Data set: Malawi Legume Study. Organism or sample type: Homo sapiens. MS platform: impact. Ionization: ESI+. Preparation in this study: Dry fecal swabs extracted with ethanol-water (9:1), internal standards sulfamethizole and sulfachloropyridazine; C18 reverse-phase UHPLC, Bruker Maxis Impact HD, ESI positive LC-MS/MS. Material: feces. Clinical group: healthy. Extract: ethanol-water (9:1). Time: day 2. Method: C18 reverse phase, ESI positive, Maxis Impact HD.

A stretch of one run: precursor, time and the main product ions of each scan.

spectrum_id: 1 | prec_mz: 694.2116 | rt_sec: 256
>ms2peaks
* 89.060/1.00
* 117.090/0.32
* 124.079/0.27
* 133.086/0.80
* 146.094/0.22
* 168.108/0.20
* 177.111/0.62
* 199.127/0.27
* 221.139/0.37
* 243.149/0.20
$$$$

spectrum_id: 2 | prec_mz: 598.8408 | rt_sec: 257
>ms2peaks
* 89.060/0.83
* 102.068/0.22
* 124.081/0.23
* 133.087/1.00
* 146.093/0.28
* 166.092/0.20
* 177.113/0.72
* 188.104/0.25
* 210.115/0.20
* 254.142/0.24
$$$$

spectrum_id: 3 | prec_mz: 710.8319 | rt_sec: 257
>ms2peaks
* 89.060/1.00
* 117.091/0.24
* 124.080/0.46
* 133.085/0.73
* 144.078/0.31
* 146.093/0.57
* 155.100/0.62
* 177.111/0.76
* 188.103/0.32
* 221.136/0.19
$$$$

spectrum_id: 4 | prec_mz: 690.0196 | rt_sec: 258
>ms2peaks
* 87.048/0.17
* 89.060/0.40
* 131.072/0.18
* 133.086/1.00
* 146.093/0.21
* 168.106/0.16
* 177.111/0.32
* 199.120/0.17
* 221.136/0.31
* 243.150/0.15
$$$$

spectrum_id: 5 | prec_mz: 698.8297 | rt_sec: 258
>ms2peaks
* 80.055/0.17
* 89.060/0.62
* 102.068/0.15
* 117.089/0.37
* 124.082/0.34
* 133.085/1.00
* 168.105/0.16
* 177.113/0.81
* 221.138/0.32
* 243.151/0.29
$$$$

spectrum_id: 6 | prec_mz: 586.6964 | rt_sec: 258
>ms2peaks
* 80.055/0.31
* 87.046/0.26
* 89.060/1.00
* 102.068/0.49
* 124.081/0.46
* 133.087/0.59
* 146.094/0.27
* 155.100/0.28
* 177.112/0.31
* 221.138/0.34
$$$$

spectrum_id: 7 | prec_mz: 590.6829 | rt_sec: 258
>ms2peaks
* 80.054/0.37
* 89.060/0.93
* 102.067/0.39
* 124.081/0.63
* 133.085/1.00
* 146.094/0.47
* 155.100/0.35
* 177.112/0.75
* 221.138/0.47
* 343.165/0.79
$$$$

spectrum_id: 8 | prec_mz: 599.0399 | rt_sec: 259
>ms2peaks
* 89.060/0.61
* 102.068/0.37
* 124.079/0.35
* 133.085/1.00
* 146.093/0.31
* 155.098/0.21
* 166.092/0.21
* 177.111/0.49
* 221.136/0.27
* 243.155/0.23
$$$$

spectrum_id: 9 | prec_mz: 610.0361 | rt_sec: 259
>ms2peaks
* 80.055/0.44
* 89.060/0.75
* 102.069/0.19
* 124.080/0.28
* 133.086/1.00
* 146.094/0.38
* 166.089/0.23
* 177.113/0.58
* 199.131/0.18
* 221.138/0.28
$$$$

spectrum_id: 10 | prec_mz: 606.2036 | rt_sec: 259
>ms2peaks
* 80.054/0.17
* 87.043/0.17
* 89.060/0.82
* 102.069/0.57
* 124.080/0.41
* 133.087/1.00
* 146.093/0.27
* 155.099/0.26
* 177.112/0.68
* 221.137/0.32
$$$$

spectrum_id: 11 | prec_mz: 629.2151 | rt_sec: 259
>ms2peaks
* 89.059/1.00
* 102.068/0.20
* 124.080/0.19
* 133.087/0.52
* 144.079/0.26
* 146.095/0.24
* 166.088/0.27
* 177.113/0.45
* 188.102/0.23
* 221.141/0.23
$$$$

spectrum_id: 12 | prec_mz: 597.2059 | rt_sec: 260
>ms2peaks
* 80.052/0.14
* 89.059/0.48
* 102.067/0.17
* 124.080/0.25
* 133.085/1.00
* 144.079/0.16
* 146.093/0.31
* 155.099/0.17
* 177.114/0.63
* 199.128/0.19
$$$$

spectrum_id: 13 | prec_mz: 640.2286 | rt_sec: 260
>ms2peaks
* 80.055/0.32
* 89.059/0.79
* 102.068/0.31
* 124.081/0.28
* 133.086/1.00
* 146.094/0.20
* 177.112/0.84
* 188.103/0.32
* 221.135/0.21
* 254.142/0.19
$$$$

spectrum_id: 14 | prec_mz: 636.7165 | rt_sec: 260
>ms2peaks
* 80.056/0.69
* 87.044/0.26
* 89.060/1.00
* 124.079/0.52
* 133.086/0.92
* 144.076/0.23
* 146.095/0.39
* 168.104/0.25
* 177.113/0.94
* 221.137/0.49
$$$$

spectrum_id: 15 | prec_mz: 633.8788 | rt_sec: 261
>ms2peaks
* 80.055/0.33
* 89.060/0.83
* 102.068/0.34
* 124.080/0.42
* 133.085/1.00
* 155.102/0.29
* 166.090/0.26
* 177.112/0.70
* 199.129/0.23
* 221.137/0.39
$$$$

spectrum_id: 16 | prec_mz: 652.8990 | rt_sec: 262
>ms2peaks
* 80.055/0.30
* 89.059/0.72
* 102.068/0.53
* 124.081/0.25
* 133.086/0.57
* 146.093/0.31
* 168.104/0.25
* 177.112/0.68
* 221.138/0.27
* 337.107/1.00
$$$$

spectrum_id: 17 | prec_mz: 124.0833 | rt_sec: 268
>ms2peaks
* 84.962/1.00
* 88.112/0.74
* 111.048/0.96
$$$$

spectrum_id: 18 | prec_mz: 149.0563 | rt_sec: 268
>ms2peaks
* 104.011/0.10
* 105.035/0.16
* 122.097/0.07
* 134.051/0.04
* 146.051/0.07
* 149.060/1.00
$$$$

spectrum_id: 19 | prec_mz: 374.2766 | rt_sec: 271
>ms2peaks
* 159.118/0.07
* 199.149/0.08
* 213.163/0.07
* 239.180/0.10
* 245.155/0.07
* 254.202/0.07
* 337.251/0.07
* 355.263/1.00
* 356.266/0.25
* 374.278/0.11
$$$$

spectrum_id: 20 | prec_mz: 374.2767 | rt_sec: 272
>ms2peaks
* 159.117/0.07
* 199.148/0.06
* 213.164/0.07
* 239.180/0.10
* 245.153/0.08
* 254.203/0.06
* 337.252/0.07
* 355.263/1.00
* 356.266/0.30
* 374.277/0.10
$$$$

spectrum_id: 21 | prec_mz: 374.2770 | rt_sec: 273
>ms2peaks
* 145.101/0.05
* 159.117/0.06
* 199.148/0.07
* 213.164/0.06
* 239.179/0.10
* 245.153/0.08
* 337.252/0.06
* 355.263/1.00
* 356.266/0.29
* 374.278/0.10
$$$$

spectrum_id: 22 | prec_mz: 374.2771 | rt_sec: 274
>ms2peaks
* 145.100/0.05
* 199.147/0.06
* 213.163/0.04
* 239.179/0.07
* 245.152/0.05
* 254.201/0.06
* 337.251/0.06
* 355.263/1.00
* 356.267/0.27
* 374.279/0.11
$$$$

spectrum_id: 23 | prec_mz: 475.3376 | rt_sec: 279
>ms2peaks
* 289.247/0.08
* 346.997/0.09
* 385.924/0.07
* 408.058/0.07
* 424.002/0.11
* 442.259/0.08
* 472.294/0.09
* 473.234/0.07
* 473.329/0.21
* 475.336/1.00
$$$$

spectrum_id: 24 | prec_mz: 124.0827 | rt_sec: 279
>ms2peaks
* 95.059/0.07
* 109.029/0.07
* 117.957/0.05
* 124.086/1.00
$$$$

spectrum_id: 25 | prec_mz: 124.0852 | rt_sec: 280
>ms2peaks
* 84.046/0.06
* 94.044/0.04
* 124.087/1.00
$$$$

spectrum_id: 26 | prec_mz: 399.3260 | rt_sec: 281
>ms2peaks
* 109.099/0.13
* 145.101/0.20
* 161.141/0.16
* 171.117/0.13
* 200.164/0.12
* 228.181/0.13
* 233.000/0.17
* 381.316/1.00
* 382.316/0.20
* 399.321/0.59
$$$$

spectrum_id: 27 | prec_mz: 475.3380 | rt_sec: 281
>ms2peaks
* 211.130/0.09
* 242.189/0.11
* 311.274/0.09
* 314.260/0.08
* 348.258/0.08
* 360.255/0.10
* 399.027/0.12
* 473.271/0.09
* 473.347/0.09
* 475.337/1.00
$$$$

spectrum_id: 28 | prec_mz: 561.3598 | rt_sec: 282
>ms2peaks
* 142.937/0.09
* 175.046/0.10
* 337.101/0.14
* 351.400/0.09
* 443.011/0.11
* 445.201/0.11
* 458.831/0.09
* 553.251/0.10
* 559.303/0.12
* 561.356/1.00
$$$$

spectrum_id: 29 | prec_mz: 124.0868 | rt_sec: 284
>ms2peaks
* 81.041/0.05
* 124.086/1.00
$$$$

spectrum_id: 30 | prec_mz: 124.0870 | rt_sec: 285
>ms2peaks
* 123.089/0.13
* 124.036/0.05
* 124.087/1.00
$$$$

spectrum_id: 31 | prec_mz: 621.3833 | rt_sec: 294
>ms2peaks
* 243.942/0.39
* 245.938/0.46
* 287.948/0.33
* 331.953/0.33
* 393.969/0.49
* 413.979/0.32
* 475.992/0.38
* 477.987/0.46
* 540.005/1.00
* 558.016/0.32
$$$$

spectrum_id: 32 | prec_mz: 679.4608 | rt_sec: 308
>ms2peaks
* 117.089/0.01
* 184.077/0.01
* 337.101/0.01
* 346.016/0.01
* 437.195/0.01
* 538.525/0.02
* 624.447/0.01
* 659.486/0.01
* 676.529/0.02
* 679.460/1.00
$$$$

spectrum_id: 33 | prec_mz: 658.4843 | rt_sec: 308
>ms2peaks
* 99.081/0.12
* 117.091/1.00
* 133.078/0.10
* 175.132/0.76
* 233.174/0.36
* 291.218/0.15
* 349.258/0.12
* 407.305/0.17
* 429.000/0.10
* 658.480/0.11
$$$$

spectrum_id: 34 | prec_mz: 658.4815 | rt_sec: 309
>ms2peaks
* 115.075/0.12
* 117.090/1.00
* 175.132/0.48
* 233.177/0.34
* 251.178/0.07
* 291.217/0.18
* 349.257/0.25
* 485.693/0.08
* 655.385/0.08
* 658.489/0.08
$$$$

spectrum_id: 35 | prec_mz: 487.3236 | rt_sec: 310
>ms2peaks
* 140.067/0.10
* 226.236/0.06
* 335.137/0.06
* 343.158/0.07
* 401.168/0.07
* 411.198/0.06
* 438.281/0.08
* 447.215/0.06
* 449.257/0.12
* 487.322/1.00
$$$$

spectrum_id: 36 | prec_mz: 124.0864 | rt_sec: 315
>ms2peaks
* 123.057/0.05
* 123.091/0.15
* 123.934/0.03
* 124.036/0.03
* 124.087/1.00
$$$$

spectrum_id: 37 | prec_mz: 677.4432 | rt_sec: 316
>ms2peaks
* 365.142/0.17
* 365.189/0.12
* 433.029/0.11
* 527.871/0.12
* 538.512/0.13
* 596.674/0.11
* 624.879/0.11
* 658.613/0.13
* 674.501/0.17
* 677.437/1.00
$$$$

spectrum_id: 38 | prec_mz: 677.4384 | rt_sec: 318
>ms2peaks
* 117.089/0.13
* 312.067/0.11
* 337.105/0.27
* 341.893/0.11
* 365.145/0.12
* 512.607/0.13
* 536.535/0.15
* 538.524/0.11
* 634.734/0.11
* 677.448/1.00
$$$$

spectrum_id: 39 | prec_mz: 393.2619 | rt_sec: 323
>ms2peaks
* 100.087/0.14
* 169.027/0.10
* 195.086/0.12
* 196.986/0.10
* 232.922/0.10
* 249.033/0.10
* 323.122/0.14
* 366.988/0.10
* 378.352/0.13
* 393.259/1.00
$$$$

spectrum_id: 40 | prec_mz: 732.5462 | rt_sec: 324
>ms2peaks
* 99.080/0.15
* 117.091/0.23
* 175.136/0.18
* 210.154/0.10
* 291.215/0.11
* 341.013/0.10
* 353.233/0.09
* 536.476/0.10
* 716.538/0.09
* 732.539/1.00
$$$$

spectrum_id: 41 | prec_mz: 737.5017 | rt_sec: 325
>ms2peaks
* 187.098/0.01
* 188.122/0.01
* 221.049/0.01
* 300.864/0.01
* 564.376/0.01
* 666.323/0.01
* 678.935/0.01
* 693.481/0.01
* 735.557/0.01
* 737.502/1.00
$$$$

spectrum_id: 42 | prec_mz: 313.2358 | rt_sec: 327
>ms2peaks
* 147.090/0.11
* 147.123/0.09
* 149.060/1.00
* 150.064/0.13
* 155.047/0.13
* 247.158/0.11
* 251.938/0.09
* 263.062/0.08
* 293.209/0.17
* 313.233/0.57
$$$$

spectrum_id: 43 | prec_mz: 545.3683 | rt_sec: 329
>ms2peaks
* 171.033/0.09
* 184.086/0.11
* 225.987/0.08
* 282.277/0.14
* 336.012/0.08
* 442.239/0.10
* 451.006/0.09
* 479.347/0.11
* 507.322/0.10
* 545.366/1.00
$$$$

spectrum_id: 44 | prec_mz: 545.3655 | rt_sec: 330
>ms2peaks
* 194.096/0.08
* 225.057/0.09
* 293.024/0.09
* 332.173/0.11
* 445.276/0.09
* 459.045/0.08
* 503.334/0.18
* 524.212/0.08
* 527.224/0.12
* 545.365/1.00
$$$$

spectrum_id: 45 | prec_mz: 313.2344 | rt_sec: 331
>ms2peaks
* 105.032/0.14
* 135.117/0.07
* 149.060/0.86
* 163.108/0.09
* 183.030/0.08
* 220.956/0.07
* 270.181/0.08
* 293.215/0.19
* 294.210/0.15
* 313.236/1.00
$$$$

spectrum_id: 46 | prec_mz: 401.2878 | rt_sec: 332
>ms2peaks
* 133.059/0.06
* 156.044/0.04
* 227.077/0.04
* 310.203/0.04
* 338.042/0.05
* 367.048/0.04
* 383.328/0.08
* 384.311/0.07
* 399.308/0.13
* 401.286/1.00
$$$$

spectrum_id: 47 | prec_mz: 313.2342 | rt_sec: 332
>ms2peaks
* 149.061/1.00
* 173.133/0.09
* 204.032/0.08
* 204.053/0.08
* 216.119/0.10
* 270.283/0.09
* 277.971/0.09
* 293.210/0.12
* 294.216/0.10
* 313.238/0.87
$$$$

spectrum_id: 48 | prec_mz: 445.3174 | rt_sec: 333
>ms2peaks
* 108.087/0.13
* 178.092/0.10
* 186.998/0.11
* 220.032/0.10
* 264.103/0.14
* 267.013/0.09
* 293.057/0.10
* 355.251/0.11
* 400.230/0.16
* 445.313/1.00
$$$$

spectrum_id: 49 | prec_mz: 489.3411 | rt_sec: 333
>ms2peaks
* 95.086/0.08
* 134.069/0.10
* 177.028/0.10
* 204.090/0.10
* 297.194/0.09
* 341.212/0.08
* 361.832/0.12
* 427.438/0.10
* 464.157/0.09
* 489.339/1.00
$$$$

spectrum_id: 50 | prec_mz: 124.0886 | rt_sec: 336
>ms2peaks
* 107.060/0.04
* 121.055/0.06
* 124.087/1.00
$$$$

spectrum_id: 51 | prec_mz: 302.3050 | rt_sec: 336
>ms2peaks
* 81.069/0.06
* 252.270/0.14
* 264.269/0.05
* 265.276/0.03
* 282.281/1.00
* 283.281/0.41
* 284.295/0.21
* 285.306/0.03
* 300.291/0.05
* 302.304/0.30
$$$$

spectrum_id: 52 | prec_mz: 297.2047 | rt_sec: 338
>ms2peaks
* 111.116/0.01
* 123.114/0.01
* 183.172/0.02
* 193.202/0.02
* 195.139/0.02
* 224.149/0.01
* 237.094/0.01
* 282.282/0.23
* 295.229/0.07
* 297.204/1.00
$$$$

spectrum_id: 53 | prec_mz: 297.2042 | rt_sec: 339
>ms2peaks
* 97.099/0.02
* 163.150/0.01
* 199.170/0.02
* 219.213/0.02
* 237.222/0.02
* 255.232/0.07
* 282.278/0.12
* 283.875/0.01
* 295.225/0.12
* 297.204/1.00
$$$$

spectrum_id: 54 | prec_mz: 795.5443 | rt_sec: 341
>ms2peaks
* 120.081/0.02
* 142.936/0.05
* 184.084/0.02
* 479.258/0.03
* 483.031/0.02
* 524.190/0.02
* 560.667/0.02
* 690.920/0.02
* 792.617/0.03
* 795.546/1.00
$$$$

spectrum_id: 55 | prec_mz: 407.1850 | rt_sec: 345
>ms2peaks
* 107.059/0.10
* 176.959/0.12
* 215.078/0.09
* 218.083/0.11
* 224.159/0.11
* 262.050/0.11
* 277.160/0.09
* 363.131/0.09
* 366.905/0.11
* 407.180/1.00
$$$$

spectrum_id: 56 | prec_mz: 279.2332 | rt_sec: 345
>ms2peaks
* 81.071/0.43
* 95.088/0.39
* 109.102/0.26
* 123.116/0.32
* 137.134/0.11
* 173.132/0.10
* 209.154/0.15
* 237.183/0.11
* 261.220/0.13
* 279.233/1.00
$$$$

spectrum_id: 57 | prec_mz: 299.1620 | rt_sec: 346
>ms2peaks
* 157.029/0.05
* 183.033/0.05
* 197.001/0.05
* 211.174/0.06
* 259.174/0.06
* 275.947/0.05
* 279.232/0.05
* 282.277/0.25
* 284.302/0.12
* 299.163/1.00
$$$$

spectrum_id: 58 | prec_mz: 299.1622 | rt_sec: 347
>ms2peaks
* 95.088/0.12
* 167.102/0.10
* 172.093/0.07
* 267.862/0.07
* 271.069/0.10
* 276.952/0.08
* 279.989/0.08
* 282.279/0.30
* 284.277/0.15
* 299.162/1.00
$$$$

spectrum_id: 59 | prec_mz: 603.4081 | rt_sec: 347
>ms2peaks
* 149.026/0.09
* 208.173/0.08
* 214.887/0.08
* 230.986/0.09
* 304.986/0.11
* 341.301/0.18
* 421.189/0.09
* 561.362/0.29
* 601.182/0.12
* 603.406/1.00
$$$$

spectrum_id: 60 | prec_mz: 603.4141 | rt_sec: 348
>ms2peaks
* 125.031/0.07
* 223.120/0.07
* 255.173/0.07
* 329.085/0.08
* 341.294/0.16
* 443.269/0.07
* 461.304/0.08
* 585.310/0.12
* 601.190/0.10
* 603.406/1.00
$$$$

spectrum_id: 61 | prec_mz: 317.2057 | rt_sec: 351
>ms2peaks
* 104.012/0.09
* 109.027/0.07
* 140.980/0.11
* 149.058/1.00
* 150.065/0.16
* 156.035/0.12
* 184.050/0.30
* 262.102/0.08
* 280.164/0.11
* 298.311/0.13
$$$$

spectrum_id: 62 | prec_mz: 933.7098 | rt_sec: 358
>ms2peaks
* 319.196/0.08
* 337.207/0.49
* 338.209/0.09
* 343.225/0.18
* 355.217/1.00
* 356.220/0.20
* 373.230/0.10
* 635.458/1.00
* 636.463/0.40
* 637.465/0.08
$$$$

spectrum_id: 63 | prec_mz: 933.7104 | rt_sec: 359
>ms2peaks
* 319.194/0.09
* 337.206/0.48
* 338.208/0.08
* 343.223/0.15
* 355.217/0.91
* 356.220/0.17
* 373.229/0.12
* 635.458/1.00
* 636.459/0.37
* 637.459/0.09
$$$$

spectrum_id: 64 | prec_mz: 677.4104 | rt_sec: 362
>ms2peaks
* 87.048/0.10
* 221.021/0.10
* 276.250/0.09
* 337.107/0.10
* 343.223/0.11
* 365.137/0.29
* 517.851/0.10
* 538.524/0.15
* 587.555/0.10
* 677.411/1.00
$$$$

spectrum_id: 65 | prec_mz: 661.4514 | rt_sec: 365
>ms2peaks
* 101.102/0.07
* 193.943/0.07
* 315.031/0.06
* 337.108/0.16
* 359.105/0.09
* 489.277/0.06
* 612.840/0.11
* 618.409/0.06
* 619.403/0.08
* 661.451/1.00
$$$$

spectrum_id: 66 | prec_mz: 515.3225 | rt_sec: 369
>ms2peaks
* 89.059/0.03
* 104.106/0.03
* 151.080/0.03
* 251.089/0.03
* 313.293/0.05
* 407.299/0.04
* 414.289/0.03
* 459.254/0.09
* 513.297/0.03
* 515.323/1.00
$$$$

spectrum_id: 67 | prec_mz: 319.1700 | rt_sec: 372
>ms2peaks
* 91.053/0.05
* 173.134/0.06
* 243.131/0.05
* 249.168/0.05
* 286.167/0.09
* 297.117/0.06
* 303.232/0.11
* 315.216/0.08
* 316.738/0.06
* 319.169/1.00
$$$$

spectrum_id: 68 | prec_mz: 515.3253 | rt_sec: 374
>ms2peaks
* 104.106/0.10
* 143.072/0.03
* 313.295/0.04
* 341.761/0.03
* 380.689/0.03
* 388.134/0.04
* 459.253/0.18
* 513.263/0.04
* 513.319/0.04
* 515.320/1.00
$$$$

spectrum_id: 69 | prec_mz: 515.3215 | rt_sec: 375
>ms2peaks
* 86.097/0.02
* 87.051/0.02
* 146.977/0.02
* 339.237/0.02
* 458.915/0.02
* 459.212/0.02
* 459.256/0.06
* 483.511/0.02
* 484.272/0.02
* 515.323/1.00
$$$$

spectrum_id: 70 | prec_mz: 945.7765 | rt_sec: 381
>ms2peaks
* 339.223/0.08
* 345.240/1.00
* 346.243/0.22
* 357.235/0.08
* 375.244/0.03
* 639.491/0.09
* 640.496/0.08
* 641.493/0.07
* 645.508/0.21
* 646.509/0.07
$$$$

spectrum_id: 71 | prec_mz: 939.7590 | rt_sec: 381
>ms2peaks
* 321.212/0.09
* 339.223/0.47
* 340.227/0.08
* 345.240/0.30
* 357.234/0.52
* 358.236/0.08
* 375.245/0.22
* 639.492/1.00
* 640.494/0.39
* 641.490/0.12
$$$$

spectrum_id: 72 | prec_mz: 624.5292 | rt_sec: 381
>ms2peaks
* 303.185/0.01
* 322.231/0.05
* 322.730/0.02
* 323.258/1.00
* 324.261/0.19
* 325.237/0.47
* 326.240/0.06
* 472.364/0.01
* 473.352/0.01
* 622.032/0.11
$$$$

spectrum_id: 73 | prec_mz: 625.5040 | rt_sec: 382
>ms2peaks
* 322.229/0.12
* 322.730/0.06
* 323.258/0.63
* 324.262/0.12
* 325.237/1.00
* 326.240/0.16
* 473.354/0.05
* 473.857/0.03
* 622.032/0.12
* 623.036/0.03
$$$$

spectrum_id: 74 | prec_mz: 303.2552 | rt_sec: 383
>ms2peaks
* 81.070/0.06
* 83.085/0.12
* 85.101/0.10
* 95.085/0.17
* 109.101/0.11
* 110.103/0.05
* 211.206/1.00
* 212.216/0.11
* 285.245/0.63
* 286.243/0.10
$$$$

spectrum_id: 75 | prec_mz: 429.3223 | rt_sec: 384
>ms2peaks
* 85.032/0.07
* 146.993/0.07
* 181.091/0.07
* 207.846/0.12
* 255.036/0.07
* 302.116/0.08
* 303.187/0.09
* 387.189/0.07
* 427.214/0.16
* 429.321/1.00
$$$$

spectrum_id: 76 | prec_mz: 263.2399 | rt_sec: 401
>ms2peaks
* 95.089/0.15
* 123.115/0.11
* 135.115/0.20
* 137.135/0.21
* 141.033/0.14
* 141.126/0.13
* 159.087/0.11
* 165.165/0.14
* 245.224/0.25
* 263.242/1.00
$$$$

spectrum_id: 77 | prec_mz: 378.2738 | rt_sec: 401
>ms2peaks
* 89.062/0.10
* 105.071/0.17
* 109.108/0.11
* 119.086/0.10
* 129.137/0.11
* 242.206/0.18
* 287.240/0.15
* 313.203/0.12
* 359.230/0.14
* 378.274/1.00
$$$$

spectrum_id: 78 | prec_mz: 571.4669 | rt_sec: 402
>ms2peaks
* 89.062/0.70
* 133.086/0.54
* 197.094/0.21
* 371.230/1.00
* 372.230/0.29
* 386.763/0.25
* 397.252/0.23
* 553.430/0.34
* 568.336/0.19
* 571.469/0.38
$$$$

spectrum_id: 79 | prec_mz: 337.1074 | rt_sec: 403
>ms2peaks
* 81.069/0.02
* 83.084/0.01
* 111.077/0.01
* 151.109/0.01
* 178.097/0.01
* 213.127/0.01
* 253.115/0.01
* 255.100/0.02
* 335.130/0.01
* 337.108/1.00
$$$$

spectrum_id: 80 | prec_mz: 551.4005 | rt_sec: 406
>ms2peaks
* 206.125/0.06
* 319.189/0.07
* 337.211/0.29
* 374.264/1.00
* 374.763/0.22
* 375.268/0.10
* 375.769/0.08
* 389.659/0.07
* 531.606/0.06
* 548.307/0.06
$$$$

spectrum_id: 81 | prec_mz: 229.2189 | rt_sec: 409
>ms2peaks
* 75.044/0.10
* 83.090/0.04
* 85.102/0.12
* 89.063/0.07
* 103.077/0.13
* 111.113/0.06
* 139.091/0.04
* 173.155/0.06
* 192.189/0.04
* 229.220/1.00
$$$$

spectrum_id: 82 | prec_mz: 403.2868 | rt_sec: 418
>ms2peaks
* 157.158/0.04
* 217.206/0.04
* 263.238/0.06
* 304.129/0.05
* 331.233/0.06
* 346.248/0.05
* 401.168/0.06
* 401.224/0.06
* 401.298/0.13
* 403.287/1.00
$$$$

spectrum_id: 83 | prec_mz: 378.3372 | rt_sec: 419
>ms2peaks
* 132.982/0.47
* 157.087/0.45
* 161.140/0.45
* 168.038/0.52
* 179.105/0.55
* 294.192/0.57
* 311.188/0.58
* 317.114/0.43
* 329.203/1.00
* 330.210/0.55
$$$$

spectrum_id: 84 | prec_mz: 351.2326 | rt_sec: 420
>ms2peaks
* 83.084/0.41
* 124.030/0.41
* 131.090/0.56
* 223.051/0.42
* 313.203/1.00
* 314.278/0.94
* 321.128/0.49
* 331.215/0.68
* 331.269/0.44
* 333.273/0.56
$$$$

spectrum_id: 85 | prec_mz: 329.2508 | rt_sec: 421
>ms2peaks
* 81.072/0.13
* 85.102/0.38
* 95.086/0.19
* 109.102/0.18
* 121.101/0.16
* 131.089/0.16
* 239.241/0.94
* 257.250/0.24
* 313.277/0.57
* 329.253/1.00
$$$$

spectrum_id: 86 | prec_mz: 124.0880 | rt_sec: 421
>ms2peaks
* 116.969/0.02
* 124.089/1.00
$$$$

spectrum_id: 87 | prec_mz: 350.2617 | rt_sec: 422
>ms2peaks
* 85.102/0.18
* 149.013/0.20
* 231.148/0.21
* 239.239/0.70
* 240.245/0.19
* 313.277/1.00
* 314.284/0.18
* 331.218/0.73
* 331.289/0.26
* 350.263/0.81
$$$$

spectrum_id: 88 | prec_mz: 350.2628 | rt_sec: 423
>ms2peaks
* 95.088/0.22
* 123.117/0.15
* 239.240/0.91
* 240.246/0.17
* 313.278/0.89
* 314.280/0.35
* 331.221/0.22
* 331.285/0.18
* 332.291/0.19
* 350.263/1.00
$$$$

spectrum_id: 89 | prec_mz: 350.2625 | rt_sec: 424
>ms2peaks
* 149.010/0.16
* 167.024/0.18
* 231.145/0.19
* 239.243/0.79
* 313.210/0.17
* 313.280/0.87
* 314.278/0.36
* 331.222/0.19
* 331.287/0.19
* 350.264/1.00
$$$$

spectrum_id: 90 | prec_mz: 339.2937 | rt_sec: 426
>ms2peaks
* 112.991/0.02
* 123.042/0.02
* 135.119/0.02
* 265.254/0.06
* 290.993/0.03
* 306.236/0.02
* 337.019/0.02
* 337.043/0.04
* 337.110/1.00
* 339.297/0.33
$$$$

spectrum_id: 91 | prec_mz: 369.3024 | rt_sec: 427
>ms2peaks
* 91.055/0.06
* 125.020/0.05
* 175.103/0.05
* 184.077/0.07
* 339.263/0.07
* 350.771/0.05
* 367.220/0.08
* 367.260/0.09
* 367.291/0.06
* 369.299/1.00
$$$$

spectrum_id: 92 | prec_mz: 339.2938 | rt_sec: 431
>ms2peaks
* 81.071/0.07
* 83.086/0.07
* 95.087/0.05
* 97.067/0.03
* 97.103/0.10
* 107.088/0.04
* 135.117/0.03
* 265.253/0.04
* 337.107/0.29
* 339.294/1.00
$$$$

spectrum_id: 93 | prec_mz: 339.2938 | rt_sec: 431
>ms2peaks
* 79.056/0.07
* 83.087/0.09
* 95.086/0.06
* 121.101/0.06
* 149.011/0.04
* 204.134/0.03
* 265.258/0.04
* 337.109/1.00
* 337.173/0.04
* 339.293/0.74
$$$$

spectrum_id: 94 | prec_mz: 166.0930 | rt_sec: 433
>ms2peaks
* 80.947/0.11
* 82.027/0.07
* 84.046/0.14
* 84.961/0.05
* 107.062/0.14
* 108.002/0.06
* 124.089/1.00
* 125.084/0.11
* 126.069/0.06
* 151.013/0.07
$$$$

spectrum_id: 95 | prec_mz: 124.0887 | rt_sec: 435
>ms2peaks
* 123.058/0.02
* 123.093/0.11
* 124.049/0.02
* 124.088/1.00
$$$$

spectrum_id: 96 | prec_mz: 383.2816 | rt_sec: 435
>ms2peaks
* 84.080/0.09
* 180.020/0.09
* 277.126/0.08
* 325.219/0.11
* 337.213/0.12
* 365.286/0.10
* 380.286/0.08
* 381.255/0.21
* 381.333/0.08
* 383.283/1.00
$$$$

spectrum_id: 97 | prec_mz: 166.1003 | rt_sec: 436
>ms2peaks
* 124.089/1.00
* 125.074/0.13
* 148.095/0.06
* 150.117/0.04
* 166.100/0.74
$$$$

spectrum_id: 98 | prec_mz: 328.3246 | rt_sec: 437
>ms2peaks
* 83.089/0.11
* 117.072/0.08
* 152.016/0.07
* 207.119/0.08
* 281.069/0.08
* 309.202/0.14
* 310.310/0.13
* 311.291/0.14
* 312.305/0.11
* 328.327/1.00
$$$$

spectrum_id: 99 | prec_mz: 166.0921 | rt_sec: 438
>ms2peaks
* 84.045/0.06
* 102.972/0.08
* 106.065/0.04
* 108.008/0.06
* 120.005/0.07
* 123.090/0.05
* 124.088/1.00
* 125.071/0.18
* 148.087/0.07
$$$$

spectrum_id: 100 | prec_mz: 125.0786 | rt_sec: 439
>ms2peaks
* 83.060/0.33
* 84.048/1.00
* 116.974/0.43
$$$$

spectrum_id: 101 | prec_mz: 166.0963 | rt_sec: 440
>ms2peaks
* 96.083/0.04
* 107.064/0.06
* 108.060/0.06
* 124.090/1.00
* 125.080/0.15
* 125.927/0.04
* 149.084/0.06
* 150.066/0.06
* 166.100/0.91
$$$$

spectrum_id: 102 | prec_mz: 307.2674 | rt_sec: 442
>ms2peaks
* 81.072/0.18
* 93.072/0.08
* 95.086/0.32
* 107.087/0.08
* 109.103/0.29
* 123.118/0.11
* 179.180/0.08
* 223.175/0.12
* 289.256/0.10
* 307.268/1.00
$$$$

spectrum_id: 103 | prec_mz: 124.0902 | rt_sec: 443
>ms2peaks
* 83.061/0.04
* 115.969/0.01
* 124.089/1.00
$$$$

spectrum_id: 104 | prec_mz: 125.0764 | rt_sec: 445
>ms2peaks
* 83.063/0.04
* 107.060/0.08
* 112.067/0.06
* 125.079/1.00
$$$$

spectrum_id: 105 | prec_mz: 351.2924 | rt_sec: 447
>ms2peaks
* 121.101/0.06
* 135.083/0.07
* 164.931/0.07
* 205.094/0.07
* 251.126/0.07
* 264.280/0.09
* 349.184/0.13
* 349.264/0.06
* 349.326/0.10
* 351.293/1.00
$$$$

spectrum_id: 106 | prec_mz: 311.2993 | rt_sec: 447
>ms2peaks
* 83.087/0.25
* 95.086/0.17
* 97.104/0.24
* 109.103/0.21
* 121.103/0.28
* 135.120/0.31
* 247.247/0.75
* 265.257/1.00
* 266.257/0.16
* 311.300/0.94
$$$$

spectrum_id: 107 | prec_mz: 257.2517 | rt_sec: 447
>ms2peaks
* 83.088/0.06
* 89.062/0.06
* 97.067/0.03
* 97.105/0.03
* 103.078/0.10
* 117.094/0.05
* 135.119/0.04
* 143.107/0.08
* 153.129/0.06
* 257.251/1.00
$$$$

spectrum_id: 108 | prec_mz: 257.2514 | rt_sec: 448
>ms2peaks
* 83.088/0.12
* 85.104/0.16
* 89.062/0.15
* 95.085/0.04
* 101.062/0.05
* 103.077/0.08
* 117.094/0.05
* 159.142/0.04
* 187.175/0.04
* 257.252/1.00
$$$$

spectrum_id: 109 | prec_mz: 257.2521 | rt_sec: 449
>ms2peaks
* 81.073/0.14
* 85.102/0.21
* 89.062/0.22
* 97.101/0.09
* 103.074/0.08
* 111.117/0.08
* 125.099/0.10
* 139.111/0.10
* 145.124/0.13
* 257.252/1.00
$$$$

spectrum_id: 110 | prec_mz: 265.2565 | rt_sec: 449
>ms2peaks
* 95.089/0.06
* 97.103/0.21
* 109.104/0.14
* 122.107/0.07
* 149.136/0.11
* 181.200/0.07
* 223.105/0.06
* 247.244/0.18
* 248.255/0.06
* 265.258/1.00
$$$$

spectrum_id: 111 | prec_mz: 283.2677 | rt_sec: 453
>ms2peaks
* 83.087/0.44
* 85.102/0.30
* 121.105/0.38
* 139.114/0.31
* 143.112/0.31
* 153.129/0.29
* 163.149/0.32
* 247.244/1.00
* 265.254/0.67
* 283.269/0.31
$$$$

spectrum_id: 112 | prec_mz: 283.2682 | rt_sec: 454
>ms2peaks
* 83.087/0.30
* 85.102/0.47
* 95.087/0.29
* 97.103/0.34
* 121.103/0.32
* 135.118/0.47
* 153.128/0.40
* 163.151/0.31
* 247.246/0.86
* 265.257/1.00
$$$$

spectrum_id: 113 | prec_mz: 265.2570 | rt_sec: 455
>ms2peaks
* 83.088/0.08
* 95.088/0.09
* 97.066/0.08
* 97.101/0.18
* 109.102/0.10
* 121.104/0.15
* 135.120/0.11
* 247.246/0.23
* 248.253/0.11
* 265.257/1.00
$$$$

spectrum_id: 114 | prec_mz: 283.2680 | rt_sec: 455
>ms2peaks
* 83.087/0.39
* 85.103/0.42
* 95.087/0.39
* 125.099/0.35
* 135.119/0.33
* 149.135/0.44
* 163.151/0.29
* 195.178/0.28
* 247.247/1.00
* 265.256/0.92
$$$$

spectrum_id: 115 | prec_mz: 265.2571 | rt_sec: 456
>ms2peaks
* 81.072/0.09
* 93.072/0.11
* 95.086/0.12
* 109.103/0.14
* 135.120/0.16
* 137.137/0.08
* 149.133/0.10
* 163.152/0.13
* 247.244/0.38
* 265.257/1.00
$$$$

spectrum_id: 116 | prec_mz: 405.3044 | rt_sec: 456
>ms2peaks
* 121.103/0.05
* 163.142/0.06
* 164.085/0.05
* 223.038/0.04
* 223.136/0.04
* 253.098/0.05
* 360.328/0.33
* 361.336/0.09
* 403.210/0.06
* 405.304/1.00
$$$$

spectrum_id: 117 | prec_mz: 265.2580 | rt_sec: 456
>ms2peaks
* 98.986/0.06
* 99.083/0.10
* 113.098/0.07
* 113.139/0.08
* 123.118/0.07
* 165.116/0.08
* 177.103/0.07
* 205.197/0.10
* 247.247/0.33
* 265.259/1.00
$$$$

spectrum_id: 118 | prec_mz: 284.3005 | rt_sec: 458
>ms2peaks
* 81.072/0.12
* 83.088/0.11
* 85.103/0.23
* 125.099/0.12
* 153.130/0.13
* 181.159/0.13
* 199.170/0.11
* 247.245/0.42
* 265.259/0.24
* 284.299/1.00
$$$$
